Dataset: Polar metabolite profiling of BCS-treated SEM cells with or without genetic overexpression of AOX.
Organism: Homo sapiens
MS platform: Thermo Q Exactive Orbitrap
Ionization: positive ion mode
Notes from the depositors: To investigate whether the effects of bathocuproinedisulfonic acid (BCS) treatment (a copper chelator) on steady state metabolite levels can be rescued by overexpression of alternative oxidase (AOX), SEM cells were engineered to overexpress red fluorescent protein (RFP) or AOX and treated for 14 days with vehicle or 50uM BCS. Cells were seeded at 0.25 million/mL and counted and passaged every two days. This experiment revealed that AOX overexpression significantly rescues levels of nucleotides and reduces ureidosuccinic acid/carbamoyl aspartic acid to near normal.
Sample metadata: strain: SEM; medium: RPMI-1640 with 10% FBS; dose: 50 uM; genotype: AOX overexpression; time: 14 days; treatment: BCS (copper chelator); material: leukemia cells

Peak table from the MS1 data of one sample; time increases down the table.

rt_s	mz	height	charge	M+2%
284	869.935	1.3e5	-	-
284	353.021	5.9e4	-	-
284	400.240	4.5e4	-	-
285	171.076	4.7e4	-	-
285	174.112	4.3e4	-	-
285	330.116	4.1e4	-	-
285	210.042	4.1e4	-	-
285	515.409	4.0e4	-	-
285	611.178	3.9e4	-	-
287	201.086	1.5e5	-	-
287	188.183	5.7e4	-	-
287	354.334	4.2e4	-	-
287	252.049	4.0e4	-	-
287	200.037	3.9e4	-	-
287	253.179	3.8e4	-	-
288	125.071	3.7e5	-	-
288	158.117	2.8e5	-	-
288	193.083	1.7e5	-	-
288	282.101	4.5e4	-	-
288	252.996	4.5e4	-	-
288	141.091	4.1e4	-	-
288	187.144	4.0e4	-	-
290	120.065	2.9e5	-	-
290	414.221	1.0e5	-	-
290	294.053	5.4e4	-	-
290	115.075	3.9e4	-	-
291	149.063	8.8e4	-	-
291	792.942	4.8e4	-	-
291	293.040	4.7e4	-	-
291	338.017	4.1e4	-	-
291	136.075	3.8e4	-	-
292	159.076	9.7e4	-	-
292	355.004	5.4e4	-	-
292	362.971	4.7e4	-	-
292	291.252	4.3e4	-	-
294	90.055	5.3e4	-	-
294	229.154	5.0e4	-	-
294	208.169	5.0e4	-	-
294	304.247	4.7e4	-	-
294	294.205	4.6e4	-	-
295	241.154	1.9e5	-	-
295	196.125	4.3e4	-	-
297	89.996	3.5e5	-	-
297	83.060	2.1e5	-	-
297	544.032	1.7e5	-	-
297	280.161	5.6e4	-	-
297	188.128	4.1e4	-	-
297	395.991	3.9e4	-	-
298	245.094	1.0e5	-	-
298	215.138	7.1e4	-	-
298	175.116	6.7e4	-	-
298	684.194	5.5e4	-	-
298	90.218	3.9e4	-	-
300	239.065	1.9e5	-	-
300	166.097	1.3e5	-	-
300	315.121	1.1e5	-	-
300	256.175	9.9e4	-	-
300	414.065	7.5e4	-	-
300	180.065	7.1e4	-	-
300	403.002	7.0e4	-	-
300	111.091	6.4e4	-	-
300	810.592	5.1e4	-	-
300	245.193	4.1e4	-	-
300	267.195	4.1e4	-	-
300	252.086	3.9e4	-	-
300	253.154	3.8e4	-	-
301	231.097	2.9e5	-	-
301	90.108	1.1e5	-	-
301	131.049	1.0e5	-	-
301	247.087	4.9e4	-	-
301	382.014	4.3e4	-	-
303	414.048	1.5e5	-	-
303	103.054	1.0e5	-	-
303	562.054	9.4e4	-	-
303	166.078	8.8e4	-	-
303	810.048	6.4e4	-	-
303	354.012	5.3e4	-	-
303	90.217	4.7e4	-	-
303	277.200	4.5e4	-	-
303	604.054	4.4e4	-	-
303	168.065	4.4e4	-	-
304	158.089	2.0e5	-	-
304	572.081	1.9e5	-	-
304	124.085	1.5e5	-	-
304	174.106	9.0e4	-	-
304	84.044	5.2e4	-	-
304	363.169	4.8e4	-	-
304	123.013	3.9e4	-	-
304	151.060	3.8e4	-	-
306	118.065	1.6e5	-	-
306	83.058	8.7e4	-	-
306	114.072	7.3e4	-	-
306	124.063	6.2e4	-	-
306	190.086	5.1e4	-	-
307	207.112	6.2e4	-	-
307	537.165	6.1e4	-	-
307	761.579	5.7e4	-	-
307	452.321	5.4e4	-	-
307	155.056	4.4e4	-	-
307	167.033	3.8e4	-	-
309	169.084	1.4e5	-	-
309	131.049	1.3e5	-	-
309	124.087	1.0e5	-	-
309	199.116	1.0e5	-	-
309	166.079	8.6e4	-	-
309	152.107	7.4e4	-	-
309	222.121	6.5e4	-	-
309	353.019	6.1e4	-	-
309	610.977	5.5e4	-	-
309	177.054	4.6e4	-	-
309	110.077	4.0e4	-	-
310	111.081	3.7e5	-	-
310	140.079	2.4e5	-	-
310	217.139	1.0e5	-	-
310	129.110	8.0e4	-	-
310	98.077	5.2e4	-	-
310	166.097	4.7e4	-	-
310	216.086	4.6e4	-	-
310	368.423	4.5e4	-	-
310	176.050	4.4e4	-	-
310	791.959	4.3e4	-	-
310	315.173	4.1e4	-	-
310	93.069	4.0e4	-	-
311	202.071	2.5e5	-	-
311	202.107	1.8e5	-	-
311	380.961	1.6e5	-	-
311	381.990	1.0e5	-	-
311	152.070	4.6e4	-	-
311	313.175	4.0e4	-	-
313	89.996	4.2e5	-	-
313	175.116	6.9e4	-	-
313	122.005	6.6e4	-	-
313	157.060	6.3e4	-	-
313	127.098	5.3e4	-	-
313	144.174	5.0e4	-	-
313	235.168	4.5e4	-	-
313	279.179	4.4e4	-	-
314	221.121	4.8e5	-	-
314	414.227	1.9e5	-	-
314	184.096	8.6e4	-	-
314	320.998	7.4e4	-	-
314	181.122	5.5e4	-	-
314	98.984	4.5e4	-	-
314	152.128	4.4e4	-	-
314	354.334	4.2e4	-	-
316	413.958	2.0e5	-	-
316	103.500	1.9e5	-	-
316	200.175	6.6e4	-	-
316	786.591	5.8e4	-	-
316	320.044	5.3e4	-	-
316	388.251	4.3e4	-	-
316	200.128	4.0e4	-	-
316	338.018	3.9e4	-	-
317	418.007	2.1e5	-	-
317	395.967	3.9e4	-	-
319	413.950	1.5e5	-	-
319	350.985	1.2e5	-	-
319	814.967	6.8e4	-	-
320	123.080	1.5e5	-	-
320	115.094	5.9e4	-	-
320	792.942	5.6e4	-	-
320	362.971	5.2e4	-	-
320	200.037	4.2e4	-	-
320	116.143	4.1e4	-	-
322	413.966	4.0e5	-	-
322	173.092	3.4e5	1	-
322	380.982	5.7e4	-	-
322	302.988	5.5e4	-	-
322	778.962	5.1e4	-	-
323	415.228	4.1e4	-	-
325	129.065	6.4e4	-	-
326	89.996	4.5e5	-	-
326	406.013	5.5e4	-	-
328	414.977	1.7e5	-	-
328	414.233	1.5e5	-	-
328	414.983	1.4e5	-	-
328	392.982	6.2e4	-	-
329	413.774	1.4e5	-	-
329	253.154	4.5e4	-	-
329	537.166	4.4e4	-	-
329	169.972	4.3e4	-	-
329	283.078	4.1e4	-	-
332	459.973	6.6e4	-	-
332	830.896	5.5e4	-	-
333	127.061	5.6e5	-	-
333	413.782	2.2e5	-	-
333	414.056	1.5e5	-	-
333	144.101	1.0e5	-	-
333	418.998	5.9e4	-	-
333	115.094	4.0e4	-	-
335	163.071	1.2e5	-	-
335	121.086	4.6e4	-	-
335	83.085	4.2e4	-	-
336	192.086	1.1e5	-	-
336	128.045	1.0e5	-	-
338	89.996	4.9e5	-	-
338	396.977	2.5e5	-	-
338	417.995	2.3e5	-	-
338	103.500	2.1e5	-	-
338	182.190	8.4e4	-	-
338	610.177	7.3e4	-	-
338	395.992	6.4e4	-	-
338	103.750	5.9e4	-	-
338	90.218	5.3e4	-	-
339	89.995	1.7e5	-	-
339	90.108	1.5e5	-	-
341	536.094	5.3e4	-	-
341	120.044	4.3e4	-	-
342	528.073	4.3e5	1	-
342	394.013	2.9e5	-	-
342	160.042	1.3e5	-	-
342	511.136	9.6e4	-	-
342	169.122	4.0e4	-	-
344	309.125	3.8e5	1	-
344	403.003	2.4e5	1	-
344	454.052	2.3e5	-	-
344	275.087	2.3e5	-	-
344	398.974	1.8e5	-	-
344	184.006	1.7e5	-	-
344	198.087	1.2e5	-	-
344	171.076	1.0e5	-	-
344	91.054	7.0e4	-	-
344	260.075	6.6e4	-	-
344	304.065	5.8e4	-	-
344	870.937	5.5e4	-	-
344	214.032	4.4e4	-	-
345	438.058	2.9e5	1	-
345	535.090	2.9e5	-	-
345	153.042	2.4e5	-	-
345	141.065	2.1e5	-	-
345	245.076	1.4e5	-	-
345	132.097	1.3e5	-	-
345	329.060	1.1e5	-	-
345	581.007	1.1e5	-	-
345	188.091	8.8e4	-	-
345	180.145	6.1e4	-	-
345	90.547	5.9e4	-	-
345	134.108	5.0e4	-	-
345	137.071	4.6e4	-	-
345	277.102	4.4e4	-	-
345	294.154	4.4e4	-	-
345	79.021	4.4e4	-	-
345	261.242	4.2e4	-	-
345	359.107	4.1e4	-	-
347	352.017	4.9e5	1	12
347	271.037	3.5e5	-	-
347	631.798	3.0e5	-	-
347	350.001	2.4e5	-	-
347	382.999	2.4e5	-	-
347	348.992	2.2e5	-	-
347	209.091	1.9e5	-	-
347	672.826	1.6e5	-	-
347	150.000	1.4e5	-	-
347	745.866	1.3e5	-	-
347	346.977	1.2e5	-	-
347	697.014	1.2e5	-	-
347	526.021	9.8e4	-	-
347	285.071	6.6e4	-	-
347	752.879	6.5e4	-	-
347	126.053	5.3e4	-	-
347	648.456	4.8e4	-	-
347	133.108	4.7e4	-	-
347	127.050	4.6e4	-	-
347	162.112	4.5e4	-	-
347	242.065	4.2e4	-	-
348	353.004	1.3e5	-	-
348	201.051	9.6e4	-	-
348	155.081	8.7e4	-	-
348	123.013	7.6e4	-	-
348	122.005	6.5e4	-	-
348	151.008	5.9e4	-	-
348	515.411	4.7e4	-	-
348	182.048	4.0e4	-	-
350	215.054	3.6e5	-	-
350	214.090	2.5e5	-	-
350	192.065	9.3e4	-	-
350	289.136	8.0e4	-	-
350	212.090	7.6e4	-	-
350	197.044	5.4e4	-	-
350	191.027	4.9e4	-	-
350	188.128	4.4e4	-	-
350	76.075	4.4e4	-	-
350	94.065	4.3e4	-	-
350	169.018	4.1e4	-	-
351	128.058	1.8e5	-	-
351	293.040	1.3e5	-	-
351	680.472	1.1e5	1	-
351	361.122	9.5e4	-	-
351	90.547	7.7e4	-	-
351	400.241	7.7e4	-	-
351	786.592	7.2e4	1	-
351	240.142	7.2e4	-	-
351	208.169	6.1e4	-	-
351	252.049	5.7e4	-	-
351	184.112	5.4e4	-	-
351	158.044	5.0e4	-	-
351	283.174	4.8e4	-	-
351	289.054	4.7e4	-	-
352	266.087	4.0e5	-	-
352	213.098	3.8e5	-	-
352	287.086	2.9e5	-	-
352	250.987	2.3e5	-	-
352	788.608	1.7e5	1	-
352	760.575	1.4e5	1	-
352	732.997	1.2e5	-	-
352	189.050	1.2e5	-	-
352	252.086	1.0e5	-	-
352	207.061	9.6e4	-	-
352	312.114	8.8e4	-	-
352	830.900	6.4e4	-	-
352	136.075	6.1e4	-	-
352	142.050	6.0e4	-	-
352	227.102	5.9e4	-	-
352	167.033	5.5e4	-	-
352	156.138	5.2e4	-	-
352	118.050	5.0e4	-	-
352	343.111	5.0e4	-	-
352	354.334	4.9e4	-	-
352	184.108	4.7e4	-	-
352	241.059	4.6e4	-	-
352	272.185	4.4e4	-	-
352	482.403	4.4e4	-	-
352	537.165	4.3e4	-	-
354	339.025	4.3e5	1	-
354	130.086	2.5e5	-	-
354	284.098	2.0e5	-	-
354	245.065	1.8e5	-	-
354	404.979	1.4e5	-	-
354	106.086	1.3e5	-	-
354	321.014	1.3e5	-	-
354	211.169	7.1e4	-	-
354	219.056	6.6e4	-	-
354	229.042	6.3e4	-	-
354	115.094	5.5e4	-	-
354	85.028	5.3e4	-	-
354	190.082	5.3e4	-	-
354	126.091	4.3e4	-	-
354	186.112	4.0e4	-	-
355	130.061	2.8e5	-	-
355	663.449	1.6e5	-	-
355	278.086	1.1e5	-	-
355	188.055	9.4e4	-	-
355	691.988	7.3e4	-	-
355	227.138	6.7e4	-	-
355	313.174	6.6e4	-	-
355	249.184	5.9e4	-	-
355	228.122	5.7e4	-	-
355	311.184	5.2e4	-	-
355	384.293	5.1e4	-	-
355	151.111	5.0e4	-	-
355	276.194	4.9e4	-	-
357	226.180	5.7e5	-	-
357	263.075	4.7e5	1	-
357	244.190	3.3e5	1	-
357	206.065	2.6e5	-	-
357	204.086	2.1e5	-	-
357	132.096	2.0e5	-	-
357	201.087	7.8e4	-	-
357	118.122	6.8e4	-	-
357	852.878	6.5e4	-	-
357	502.242	5.2e4	-	-
357	696.944	4.5e4	-	-
357	164.066	4.5e4	-	-
357	174.112	4.4e4	-	-
357	168.138	4.1e4	-	-
358	127.072	5.2e5	-	-
358	283.037	3.5e5	-	-
358	224.076	2.3e5	-	-
358	229.198	1.5e5	-	-
358	459.068	1.1e5	-	-
358	259.092	8.4e4	-	-
358	338.154	8.0e4	-	-
358	191.127	7.5e4	-	-
358	189.039	7.3e4	-	-
358	198.148	7.2e4	-	-
358	203.055	7.0e4	-	-
358	363.170	6.6e4	-	-
358	195.076	6.4e4	-	-
358	270.102	6.0e4	-	-
358	242.086	5.9e4	-	-
358	230.174	5.8e4	-	-
358	277.199	5.6e4	-	-
358	460.040	5.5e4	-	-
358	391.042	5.5e4	-	-
358	124.021	5.4e4	-	-
358	186.148	5.2e4	-	-
358	101.115	5.1e4	-	-
358	344.205	4.8e4	-	-
358	270.115	4.3e4	-	-
360	118.082	3.2e5	-	-
360	630.043	2.3e5	1	-
360	836.904	2.1e5	1	24
360	131.081	1.5e5	-	-
360	139.124	1.4e5	-	-
360	180.145	1.0e5	-	-
360	118.120	9.8e4	-	-
360	150.127	9.7e4	-	-
360	268.172	9.4e4	-	-
360	261.155	9.4e4	-	-
360	168.089	6.8e4	-	-
